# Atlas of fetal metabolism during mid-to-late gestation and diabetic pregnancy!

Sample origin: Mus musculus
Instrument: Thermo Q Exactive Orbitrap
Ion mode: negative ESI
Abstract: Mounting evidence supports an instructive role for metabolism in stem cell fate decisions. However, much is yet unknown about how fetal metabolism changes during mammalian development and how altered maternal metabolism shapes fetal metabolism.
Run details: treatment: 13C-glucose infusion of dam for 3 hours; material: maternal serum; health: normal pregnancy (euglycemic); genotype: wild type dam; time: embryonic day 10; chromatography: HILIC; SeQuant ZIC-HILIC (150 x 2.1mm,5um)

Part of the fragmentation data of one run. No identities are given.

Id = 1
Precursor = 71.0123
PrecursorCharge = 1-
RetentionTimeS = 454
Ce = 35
#m/e	height
71.0123	999
64.5076	21

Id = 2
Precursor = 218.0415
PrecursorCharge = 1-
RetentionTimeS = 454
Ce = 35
#m/e	height
128.0334	999
124.0056	554
89.0229	447
88.0388	378
174.0754	217
59.0124	173
173.1074	170

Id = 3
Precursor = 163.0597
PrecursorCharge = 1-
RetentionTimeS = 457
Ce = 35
#m/e	height
71.0123	999
73.0191	620
115.0297	618
86.0312	610
124.0059	470
87.0347	441
97.0191	311
72.0158	310
114.0262	263
101.0228	241

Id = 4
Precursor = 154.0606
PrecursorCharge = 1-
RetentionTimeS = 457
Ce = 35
#m/e	height
154.0607	999
93.0442	386
137.0340	372
110.0709	143
81.0443	63
72.0076	63
108.0551	62
136.0499	59
109.0390	40
67.0287	32

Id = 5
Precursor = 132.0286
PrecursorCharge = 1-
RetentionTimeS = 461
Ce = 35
#m/e	height
88.0388	999
132.0286	397
114.0183	56
115.0213	38
86.0233	35

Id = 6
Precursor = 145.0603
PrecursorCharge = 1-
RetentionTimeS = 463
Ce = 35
#m/e	height
145.0603	999
127.0497	886
128.0337	419
109.0392	193
101.0704	171
84.0439	168
125.0341	154
74.0230	96
128.0538	91
98.0229	73

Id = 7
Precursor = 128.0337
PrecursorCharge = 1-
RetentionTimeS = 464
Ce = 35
#m/e	height
128.0336	999
68.9942	377
58.9924	376
85.0279	46
82.0281	31
79.9559	29
101.0621	18
67.0175	16
71.8932	16

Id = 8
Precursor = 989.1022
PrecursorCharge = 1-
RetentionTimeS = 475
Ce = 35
#m/e	height
697.0120	999
653.0225	307
291.0825	124
611.0120	65
159.1124	54
273.0718	49
635.0121	47
639.0065	37
651.0074	36
157.0968	31

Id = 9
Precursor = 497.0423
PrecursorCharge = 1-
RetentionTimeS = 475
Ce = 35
#m/e	height
157.0966	999
143.0809	160
86.0232	75
365.0739	65
155.0811	53
114.0545	47
74.0232	35
158.1003	34
407.0468	33
409.0633	33

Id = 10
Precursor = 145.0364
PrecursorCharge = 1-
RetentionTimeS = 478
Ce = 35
#m/e	height
102.0544	999
128.0336	502
103.0578	87
87.0071	72
129.0368	69
85.0278	56

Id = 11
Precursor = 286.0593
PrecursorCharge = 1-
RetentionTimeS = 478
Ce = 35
#m/e	height
166.0164	999
80.9636	74
79.9557	67
124.0058	45
136.0058	33

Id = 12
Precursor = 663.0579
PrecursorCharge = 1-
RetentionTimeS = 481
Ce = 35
#m/e	height
529.0739	999
515.0581	931
285.0394	821
289.0327	752
388.9803	505
291.0823	483
405.0105	438
329.0304	329
517.0731	323
333.0226	264

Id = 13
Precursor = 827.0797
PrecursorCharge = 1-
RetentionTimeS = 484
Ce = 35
#m/e	height
301.0342	999
311.0186	843
329.0292	752
214.0021	299
283.0237	292
285.0395	285
157.0967	158
267.0290	104
185.9705	66
257.0444	56

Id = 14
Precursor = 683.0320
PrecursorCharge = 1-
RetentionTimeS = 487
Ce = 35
#m/e	height
352.9957	999
263.0005	917
334.9851	380
329.0291	332
311.0186	222
301.0341	174
309.0059	93
285.0396	85
325.0009	59
265.0157	56

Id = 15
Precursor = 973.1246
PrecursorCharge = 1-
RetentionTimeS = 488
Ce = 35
#m/e	height
681.0349	999
637.0448	179
291.0823	49
635.0304	47
595.0364	39

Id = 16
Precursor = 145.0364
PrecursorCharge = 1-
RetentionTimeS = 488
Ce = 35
#m/e	height
87.0072	999
85.0279	728
129.0177	259
57.0331	124
59.0123	107
103.0383	93
103.0577	90
101.0228	69
75.0072	48
129.0373	46

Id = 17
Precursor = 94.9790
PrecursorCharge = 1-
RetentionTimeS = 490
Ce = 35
#m/e	height
76.9685	999
94.9790	629

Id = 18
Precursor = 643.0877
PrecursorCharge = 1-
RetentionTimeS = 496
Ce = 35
#m/e	height
313.0518	999
269.0620	360
267.0464	241
295.0411	229
329.0294	103
509.1032	95
495.0864	76
285.0398	73
241.0671	57
369.0083	56

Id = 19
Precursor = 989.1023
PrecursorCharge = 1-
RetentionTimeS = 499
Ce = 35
#m/e	height
697.0121	999
653.0226	310
291.0824	109
611.0123	56
159.1123	50
635.0122	44
273.0719	43
639.0070	34
651.0048	31

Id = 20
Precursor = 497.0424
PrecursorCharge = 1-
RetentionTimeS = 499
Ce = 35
#m/e	height
157.0967	999
143.0809	146
86.0232	88
365.0733	70
155.0812	48
114.0545	45
88.0389	40
74.0232	38
291.0823	33
158.1011	33

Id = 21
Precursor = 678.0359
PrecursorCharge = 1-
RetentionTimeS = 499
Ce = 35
#m/e	height
347.9997	999
329.9897	882
329.0293	539
258.0044	411
311.0184	362
285.0393	345
301.0343	276
304.0099	204
90.9221	174
91.9299	99

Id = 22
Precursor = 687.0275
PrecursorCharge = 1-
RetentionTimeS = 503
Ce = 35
#m/e	height
356.9915	999
266.9964	970
338.9809	375
329.0294	298
311.0186	225
301.0343	182
285.0402	93
313.0010	83
352.9955	64
269.0110	62

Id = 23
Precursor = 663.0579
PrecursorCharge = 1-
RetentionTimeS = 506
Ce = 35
#m/e	height
529.0740	999
313.0519	933
285.0392	874
515.0574	850
289.0324	787
291.0818	538
388.9789	474
405.0092	460
314.0535	421
315.0489	389

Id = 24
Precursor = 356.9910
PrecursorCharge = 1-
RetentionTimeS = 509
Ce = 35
#m/e	height
266.9964	999
215.9489	96
155.0812	76
269.0117	76
157.0969	56
88.0389	43
155.9637	38
298.9858	38
225.0217	37
338.9812	36

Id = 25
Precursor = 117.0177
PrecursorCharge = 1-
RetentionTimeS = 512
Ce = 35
#m/e	height
73.0279	999
117.0178	227
99.0071	85
74.0312	40

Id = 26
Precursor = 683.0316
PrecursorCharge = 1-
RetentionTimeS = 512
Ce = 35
#m/e	height
352.9958	999
263.0005	973
329.0293	480
334.9853	392
311.0190	346
301.0340	268
285.0390	93
309.0064	89
265.0165	57
283.0233	57

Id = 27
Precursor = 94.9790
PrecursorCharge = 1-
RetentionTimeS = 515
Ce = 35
#m/e	height
76.9685	999
94.9790	571

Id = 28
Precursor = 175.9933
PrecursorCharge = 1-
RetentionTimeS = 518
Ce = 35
#m/e	height
86.0231	999
114.0549	443
149.9523	434
151.9496	183
138.9367	139
100.0389	137
175.9936	133
87.0069	131
88.0390	95
87.0258	82

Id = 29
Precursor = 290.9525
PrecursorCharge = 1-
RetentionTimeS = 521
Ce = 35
#m/e	height
159.1124	999
88.0388	716
157.0967	653
201.0866	318
273.0719	288
215.0662	218
187.0710	187
75.0073	142
171.0758	137
185.0915	130

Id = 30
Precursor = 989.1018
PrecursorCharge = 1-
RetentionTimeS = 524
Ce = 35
#m/e	height
697.0123	999
653.0224	325
291.0823	174
159.1124	86
273.0721	67
611.0130	67
635.0110	52
201.0866	43
88.0389	41
157.0968	38
